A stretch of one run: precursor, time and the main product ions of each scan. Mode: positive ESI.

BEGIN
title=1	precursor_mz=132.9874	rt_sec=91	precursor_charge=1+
   Product m/z      rel. int.
-----------------------------
       56.9420             14
       68.9804             19
       86.9519              8
       90.0531             18
       91.0598            100
       98.0957             19
      115.0909             19
END

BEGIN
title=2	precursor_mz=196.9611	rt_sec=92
   Product m/z      rel. int.
-----------------------------
       80.9474             93
       98.9849            100
      196.9612             79
END

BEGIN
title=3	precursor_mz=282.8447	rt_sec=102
   Product m/z      rel. int.
-----------------------------
      164.9311             11
      186.9166              2
      196.0332              4
      244.8701             34
      246.8287              4
      246.8653             13
      246.9118              3
      264.7954              5
      264.8778             19
      282.8488            100
END

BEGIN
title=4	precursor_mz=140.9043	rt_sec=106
   Product m/z      rel. int.
-----------------------------
       80.9481             91
       82.9455            100
      122.9267              6
      122.9741              4
      123.0540              5
      140.9043             61
END

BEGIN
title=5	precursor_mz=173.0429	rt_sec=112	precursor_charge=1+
   Product m/z      rel. int.
-----------------------------
       56.9651            100
      100.9916             31
      108.9762             56
      118.9205             43
      122.9712             37
      124.9581             12
      136.9322             94
      136.9661              5
      140.9522             10
      154.9655             18
END

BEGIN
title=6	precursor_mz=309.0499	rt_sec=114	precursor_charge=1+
   Product m/z      rel. int.
-----------------------------
      100.9923             11
      128.9867             86
      135.0028             42
      145.0175              8
      164.9777              6
      173.0125            100
      174.9905              7
      201.0040             14
      219.0173             36
      220.0169              5
END

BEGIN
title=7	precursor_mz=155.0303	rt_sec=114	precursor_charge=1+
   Product m/z      rel. int.
-----------------------------
       55.0178             68
       56.9654             20
       64.9977             57
       65.9995              7
       75.0025              7
      100.9922             57
      110.9750             84
      128.9863            100
      129.9874              6
      146.9947             13
END

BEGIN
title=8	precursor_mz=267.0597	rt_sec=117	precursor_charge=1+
   Product m/z      rel. int.
-----------------------------
       96.9205             25
      127.0376              7
      130.9809             47
      132.9580             26
      158.9146             38
      164.9278             15
      248.9480             42
      251.9047              4
      267.0591            100
END

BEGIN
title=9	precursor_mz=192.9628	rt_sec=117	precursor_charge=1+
   Product m/z      rel. int.
-----------------------------
       58.0649              9
       60.0522              8
       80.9488              7
       84.9583             12
       92.9771              7
      100.9920             11
      128.9825              8
      135.0032            100
      142.9918             20
      161.0016              5
END

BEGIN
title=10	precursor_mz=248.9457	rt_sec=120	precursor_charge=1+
   Product m/z      rel. int.
-----------------------------
       80.9479             11
      113.0065             75
      129.0356             29
      157.0338            100
      158.9122             73
      159.0138             55
      175.0487             40
      194.9686             12
      212.9769             16
      248.9477             32
END

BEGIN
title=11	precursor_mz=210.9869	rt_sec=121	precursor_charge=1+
   Product m/z      rel. int.
-----------------------------
      102.9421             13
      120.9577             90
      120.9990             79
      121.1238              8
      147.0404             17
      151.0559             10
      164.9595             30
      164.9815            100
      192.9723             20
      210.9875             10
END

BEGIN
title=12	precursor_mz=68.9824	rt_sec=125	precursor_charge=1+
   Product m/z      rel. int.
-----------------------------
       69.0329            100
END

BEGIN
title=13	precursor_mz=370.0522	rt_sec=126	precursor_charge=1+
   Product m/z      rel. int.
-----------------------------
       80.9464             11
       97.0272             11
      119.0103             55
      120.9670             54
      158.0431            100
      164.9320             10
      250.0942             11
      272.0733             10
      298.8143              9
      370.0531             12
END

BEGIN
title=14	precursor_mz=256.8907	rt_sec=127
   Product m/z      rel. int.
-----------------------------
       80.9475             18
       82.9438             20
      138.9720             16
      158.9242             34
      210.9848             27
      220.8788             11
      238.8852             12
      238.9021             22
      238.9326             14
      256.8906            100
END

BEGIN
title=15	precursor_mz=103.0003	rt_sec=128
   Product m/z      rel. int.
-----------------------------
       84.9599            100
      103.0013             13
END

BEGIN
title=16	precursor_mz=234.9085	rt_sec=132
   Product m/z      rel. int.
-----------------------------
       80.9462              1
      100.0334              3
      136.9340             10
      162.9236              6
      216.8684             18
      216.8974             13
      216.9798              8
      234.9068            100
END

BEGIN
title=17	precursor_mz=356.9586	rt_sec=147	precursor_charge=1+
   Product m/z      rel. int.
-----------------------------
      100.9892             11
      132.9868             15
      154.9698            100
      194.8585             11
      206.9103             27
      208.9432             11
      236.9994             17
      252.9348             10
      258.9843             23
      276.9392             11
END

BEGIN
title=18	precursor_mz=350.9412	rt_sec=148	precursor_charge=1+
   Product m/z      rel. int.
-----------------------------
      158.9120            100
      176.9244             24
      190.9673             27
      218.9307             25
      226.9529             22
      234.9096             27
      242.9319             21
      244.9481             35
      246.9285             88
      300.8181             27
END

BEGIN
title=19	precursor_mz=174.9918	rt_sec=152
   Product m/z      rel. int.
-----------------------------
       56.9646              8
       84.9605              9
      128.9894             13
      129.0196             42
      139.0029             26
      139.0453              6
      142.9994             12
      157.0134             39
      157.0508             10
      174.9908            100
END

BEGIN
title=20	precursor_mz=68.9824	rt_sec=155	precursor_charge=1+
   Product m/z      rel. int.
-----------------------------
       68.9810            100
       68.9978             42
       69.0667             28
END

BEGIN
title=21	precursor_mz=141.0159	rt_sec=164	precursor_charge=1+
   Product m/z      rel. int.
-----------------------------
       51.0089             45
       76.9282             62
       82.9456             52
       90.9024             76
       95.0095             99
      100.9549            100
      108.9787             41
      110.9776             51
      122.9420             63
      122.9567             55
END

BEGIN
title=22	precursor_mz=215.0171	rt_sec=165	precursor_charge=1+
   Product m/z      rel. int.
-----------------------------
       84.9618             48
       86.0966             20
      114.9258             16
      118.9192             28
      122.0058              8
      136.9303            100
      150.9514             17
      178.9638             11
      183.9258             36
      196.9659             22
END

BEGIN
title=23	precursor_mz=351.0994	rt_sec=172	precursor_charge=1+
   Product m/z      rel. int.
-----------------------------
       98.9766              9
      100.9901             11
      143.0014             38
      158.9974              5
      160.9465              5
      185.0123              6
      187.0289             15
      203.0233            100
      247.0538              6
END

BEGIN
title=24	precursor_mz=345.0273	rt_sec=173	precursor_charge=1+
   Product m/z      rel. int.
-----------------------------
      136.9321             62
      196.9521             25
      204.9701             11
      222.9671              9
      226.9866              8
      232.8538              8
      240.9791            100
      262.9481              9
      300.0072              8
      314.0023              9
END

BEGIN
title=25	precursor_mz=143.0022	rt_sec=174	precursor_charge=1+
   Product m/z      rel. int.
-----------------------------
       56.9648            100
       80.9995              7
       92.9676              6
      100.9907              9
      110.9755              5
      124.9906             27
      125.0101              6
END

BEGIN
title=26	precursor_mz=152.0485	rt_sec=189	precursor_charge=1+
   Product m/z      rel. int.
-----------------------------
       58.0665             34
       59.0723            100
       87.9584              9
       88.9527             24
       94.0702             14
      101.9561             10
      109.0503             10
      115.9500             15
      121.0314             10
      152.0487             44
END

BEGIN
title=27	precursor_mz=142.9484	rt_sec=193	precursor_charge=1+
   Product m/z      rel. int.
-----------------------------
       56.9638             57
       60.9478             51
       62.9573             62
       83.0061             21
       83.0862             40
       84.9609            100
       92.9686             67
       97.0277             46
      110.9775             31
      136.9259             19
END

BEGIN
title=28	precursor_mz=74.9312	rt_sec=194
   Product m/z      rel. int.
-----------------------------
       57.0336              2
       58.9582              1
       74.9309            100
END

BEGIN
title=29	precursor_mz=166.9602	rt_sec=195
   Product m/z      rel. int.
-----------------------------
       88.9528              7
      134.8883             24
      134.9585             23
      135.0032             14
      139.0360              4
      148.9614              8
      148.9822              8
      149.0025              5
      149.0192              4
      166.9595            100
END

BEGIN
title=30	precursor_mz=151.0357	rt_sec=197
   Product m/z      rel. int.
-----------------------------
       84.9602             13
      103.9467              9
      107.9743             15
      114.9712              9
      122.9462             12
      132.8883             61
      132.9573              3
      132.9716              9
      133.0241             27
      151.0359            100
END

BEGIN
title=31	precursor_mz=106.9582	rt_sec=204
   Product m/z      rel. int.
-----------------------------
       74.9307            100
       74.9652             15
       75.0016             28
       77.0177             91
       88.9519             48
       88.9914             14
       89.0178             39
       89.0411             20
       97.9593             30
      106.9582             51
END

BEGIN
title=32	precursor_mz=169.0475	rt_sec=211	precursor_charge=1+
   Product m/z      rel. int.
-----------------------------
       88.9967              5
      118.9198             32
      133.0260              6
      136.9098              7
      136.9311            100
      151.0358              4
END

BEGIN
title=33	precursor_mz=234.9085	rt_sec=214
   Product m/z      rel. int.
-----------------------------
       83.0226             18
      120.9521              6
      196.8945             12
      198.9784              4
      202.8762              5
      202.9019              6
      202.9706             17
      216.8538             11
      216.9872             18
      234.9111            100
END

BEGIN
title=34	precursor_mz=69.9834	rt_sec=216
   Product m/z      rel. int.
-----------------------------
       69.9845            100
       70.0205              6
END

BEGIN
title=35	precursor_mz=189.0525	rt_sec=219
   Product m/z      rel. int.
-----------------------------
      123.9117             11
      145.0200              6
      152.9801             15
      156.8893              7
      156.9422              7
      170.9167             13
      170.9399              7
      170.9877             21
      172.9847              7
      189.0519            100
END

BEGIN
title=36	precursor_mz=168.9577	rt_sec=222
   Product m/z      rel. int.
-----------------------------
      135.9395              6
      136.8863              9
      136.9312            100
      151.0344             20
      168.9602             35
END

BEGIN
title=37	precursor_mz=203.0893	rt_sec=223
   Product m/z      rel. int.
-----------------------------
       98.9183              5
      152.9822             12
      166.9744              7
      170.8479              7
      170.9174              7
      170.9344              7
      170.9869             20
      185.0060             36
      193.9088             13
      203.0904            100
END

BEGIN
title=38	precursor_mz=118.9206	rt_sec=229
   Product m/z      rel. int.
-----------------------------
       62.9836             10
       68.9840              5
       90.9022             12
      101.0088            100
      101.0578              4
      109.9395              4
      118.9208             31
END

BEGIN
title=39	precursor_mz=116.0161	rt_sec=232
   Product m/z      rel. int.
-----------------------------
       69.9805              4
       73.9455              4
       84.9598             25
       87.9276              2
       87.9934              3
       97.9476              7
       99.9788              1
      105.9303              3
      106.9627              9
      116.0161            100
END

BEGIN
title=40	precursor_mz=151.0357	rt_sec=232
   Product m/z      rel. int.
-----------------------------
       81.9623             11
       82.9445             25
       89.0008              9
      105.9617              9
      118.9877             31
      119.0076              9
      132.8893             31
      132.9579             10
      133.0269             25
      151.0370            100
END

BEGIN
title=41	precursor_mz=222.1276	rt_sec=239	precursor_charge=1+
   Product m/z      rel. int.
-----------------------------
       98.9323             31
      111.0102             15
      158.8979             22
      174.1120             14
      176.8753             11
      177.8876             32
      185.8699             10
      189.8897             18
      204.8914             14
      222.1289            100
END

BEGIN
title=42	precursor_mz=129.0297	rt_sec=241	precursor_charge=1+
   Product m/z      rel. int.
-----------------------------
       56.9422             30
       66.9841              8
       68.9806              7
       84.9593             34
       85.0224              9
       88.9571             16
       96.8942              9
       97.0033            100
      100.9531              5
      109.0235              8
END

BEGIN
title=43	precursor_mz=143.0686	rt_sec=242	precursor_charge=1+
   Product m/z      rel. int.
-----------------------------
       51.9380             11
       58.0625             51
       60.9485             20
       74.9281             25
       78.9245             56
       82.9437              8
       97.0018             23
      100.0369             59
      110.9791            100
      118.9196             30
END

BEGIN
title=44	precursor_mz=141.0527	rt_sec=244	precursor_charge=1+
   Product m/z      rel. int.
-----------------------------
       76.9266            100
       79.0133             45
       84.9603             54
       90.9815             98
       96.0771             44
       96.9268             37
       96.9541             25
      122.9128             76
      122.9597             40
      126.0510             81
END

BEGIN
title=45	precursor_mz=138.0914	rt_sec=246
   Product m/z      rel. int.
-----------------------------
       74.9286              8
       80.9462              4
       93.0014              6
      105.9295             15
      106.9573             13
      115.9709              9
      119.9625              7
      120.9142              4
      120.9799              6
      138.0903            100
END

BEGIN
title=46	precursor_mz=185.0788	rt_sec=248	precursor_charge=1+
   Product m/z      rel. int.
-----------------------------
       74.9314             14
      104.9593             15
      120.9562             33
      122.9685             26
      134.8913             20
      135.0208             26
      136.9844            100
      138.9633             22
      152.9801             42
      166.9936             18
END

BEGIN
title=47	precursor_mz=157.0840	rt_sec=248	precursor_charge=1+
   Product m/z      rel. int.
-----------------------------
       74.9309             21
       92.9017            100
       98.9870             31
      106.9548             17
      111.0434             23
      124.9265             13
      127.0696             14
      136.9315             13
      148.8994             31
      157.0842             53
END

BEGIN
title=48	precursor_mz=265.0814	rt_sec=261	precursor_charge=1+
   Product m/z      rel. int.
-----------------------------
       80.9460             60
       98.9760             53
      136.0722             89
      136.9297             77
      149.0315            100
      163.0914            100
      170.9946             79
      198.9041             74
      228.8717             58
      234.1295             74
END

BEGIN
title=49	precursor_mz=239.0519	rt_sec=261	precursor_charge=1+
   Product m/z      rel. int.
-----------------------------
       65.9836             10
       84.9608             26
       89.0603              9
      118.9854              8
      129.0603              8
      129.9005              8
      143.0409            100
      179.0150             21
      188.9133             14
      189.9478             14
END

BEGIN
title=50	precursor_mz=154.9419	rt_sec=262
   Product m/z      rel. int.
-----------------------------
       90.9007             13
      122.9302             30
      123.0034            100
      135.9689              6
      136.9312             79
      136.9849              4
      137.0190             10
      154.9419              9
END

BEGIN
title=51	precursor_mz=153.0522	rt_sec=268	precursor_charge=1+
   Product m/z      rel. int.
-----------------------------
       58.9422             25
       74.9308             22
       84.9595             49
       88.9525             68
       93.0121             29
      104.9570             38
      120.9543            100
      121.0057             21
      122.9696             28
      136.0408             35
END

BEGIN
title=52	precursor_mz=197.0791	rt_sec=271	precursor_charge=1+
   Product m/z      rel. int.
-----------------------------
       80.9996             34
       84.9582             31
       88.9566             70
       98.9857            100
      104.9942             22
      106.9915             61
      137.0844             27
      146.9601             51
      148.9080             42
      148.9554             20
END

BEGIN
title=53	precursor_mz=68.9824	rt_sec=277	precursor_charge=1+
   Product m/z      rel. int.
-----------------------------
       68.9981             26
       69.0419            100
END

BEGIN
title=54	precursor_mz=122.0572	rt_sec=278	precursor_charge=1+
   Product m/z      rel. int.
-----------------------------
       56.9644             77
       58.9520             19
       75.0028             22
       76.0070             39
       76.9950             25
       78.0404             23
       89.9069             27
       90.9030            100
      107.0733             30
      118.9248             55
END

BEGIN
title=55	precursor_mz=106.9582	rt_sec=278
   Product m/z      rel. int.
-----------------------------
       74.9308            100
       75.0014             11
       77.0190             71
       78.9567             11
       88.9530             29
       89.0407              7
       90.9427             15
       97.9461              8
       97.9571             21
      106.9587             36
END

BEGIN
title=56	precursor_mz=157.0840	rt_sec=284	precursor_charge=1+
   Product m/z      rel. int.
-----------------------------
       83.0497             84
       84.9564             45
       90.9966            100
       92.8977             15
       92.9750             88
       97.0096             69
      112.9261              4
      116.9262             16
      121.0029             72
      157.0826             69
END

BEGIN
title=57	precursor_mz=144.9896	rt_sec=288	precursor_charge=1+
   Product m/z      rel. int.
-----------------------------
       68.9821             27
       76.9260             17
       81.9594             16
       84.9602            100
       85.0067             16
       94.9639             16
       98.9880             30
       99.0439             19
      109.9365             12
      119.9360             11
END

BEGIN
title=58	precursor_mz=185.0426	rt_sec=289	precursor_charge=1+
   Product m/z      rel. int.
-----------------------------
      120.9921             48
      122.9696            100
      135.0178             66
      136.9860             95
      138.9348             26
      138.9660             40
      152.9039             74
      152.9802             89
      165.0415             42
      166.9919             60
END

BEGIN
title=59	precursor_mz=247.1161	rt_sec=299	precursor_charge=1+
   Product m/z      rel. int.
-----------------------------
       84.9586             21
      136.9355             15
      174.9248             16
      178.9743              9
      190.8729             10
      192.9888              9
      200.9007             14
      215.0892            100
      226.8984             10
      247.1132             10
END

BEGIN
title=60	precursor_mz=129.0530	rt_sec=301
   Product m/z      rel. int.
-----------------------------
       56.9406             13
       84.9603             65
       97.0049             26
      100.9319             33
      100.9939             13
      101.0077             17
      101.0559             10
      109.0265             19
      111.0445             96
      129.0546            100
END

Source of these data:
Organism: Mus musculus
Instrument: 6545 Q-TOF LC/MS
Study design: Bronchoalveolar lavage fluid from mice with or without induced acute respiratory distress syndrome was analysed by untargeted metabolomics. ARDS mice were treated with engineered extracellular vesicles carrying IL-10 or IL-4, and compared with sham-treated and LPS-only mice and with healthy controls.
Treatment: IL-4 engineered extracellular vesicles
Health: ARDS (acute respiratory distress syndrome)
Extract: chloroform-methanol-water (1:3:1)
Material: bronchoalveolar lavage fluid
Latitude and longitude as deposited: 40.00 N, 83.02 W
Project: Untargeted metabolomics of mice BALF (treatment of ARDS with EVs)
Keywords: BALF, Mouse, ARDS, Lung inflammation, Extracellular vesicles
